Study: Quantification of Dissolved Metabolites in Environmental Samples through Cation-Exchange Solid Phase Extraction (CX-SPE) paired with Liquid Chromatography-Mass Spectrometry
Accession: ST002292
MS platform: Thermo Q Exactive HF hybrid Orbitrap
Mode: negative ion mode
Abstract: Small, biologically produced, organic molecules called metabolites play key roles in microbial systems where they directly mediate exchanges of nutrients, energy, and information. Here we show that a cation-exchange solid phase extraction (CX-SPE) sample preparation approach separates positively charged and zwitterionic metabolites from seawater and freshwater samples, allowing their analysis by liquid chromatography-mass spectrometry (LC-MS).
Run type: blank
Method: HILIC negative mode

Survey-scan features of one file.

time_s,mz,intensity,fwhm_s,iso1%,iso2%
1141,61.027,7.9e4,14,-,-
1141,198.954,3.7e4,29,-,-
1141,206.163,3.5e4,7,-,-
1143,61.998,7.0e4,9,-,-
1143,174.974,5.5e4,107,-,-
1143,212.975,3.9e4,74,-,-
1144,76.990,5.6e4,163,-,-
1145,131.061,4.4e4,94,-,-
1146,120.019,1.4e5,27,-,-
1146,329.925,3.8e4,31,-,-
1146,212.240,3.6e4,9,-,-
1147,134.054,4.0e4,28,-,-
1147,195.052,4.0e4,20,-,-
1149,114.935,8.9e4,10,-,-
1149,227.069,3.8e4,7,-,-
1150,164.057,5.0e4,9,-,-
1150,75.993,4.1e4,20,-,-
1150,148.070,4.0e4,6,-,-
1150,229.073,3.6e4,28,-,-
1151,74.993,2.3e5,191,-,-
1151,108.056,1.5e5,124,-,-
1156,61.027,7.6e4,14,-,-
1156,136.014,4.3e4,27,-,-
1156,332.910,3.5e4,16,-,-
1159,212.018,7.0e4,19,-,-
1159,254.944,4.0e4,19,-,-
1159,93.018,3.6e4,18,-,-
1160,178.073,5.6e4,84,-,-
1160,211.063,4.1e4,16,-,-
1160,93.028,3.8e4,36,-,-
1161,214.939,5.6e4,45,-,-
1161,171.831,4.2e4,41,-,-
1161,187.073,3.4e4,11,-,-
1162,61.018,1.5e5,6,-,-
1162,61.027,5.0e4,6,-,-
1163,257.116,4.4e4,33,-,-
1165,214.081,2.3e5,14,-,-
1165,61.002,1.8e5,11,-,-
1165,61.116,1.5e5,14,-,-
1165,176.941,1.5e5,363,-,-
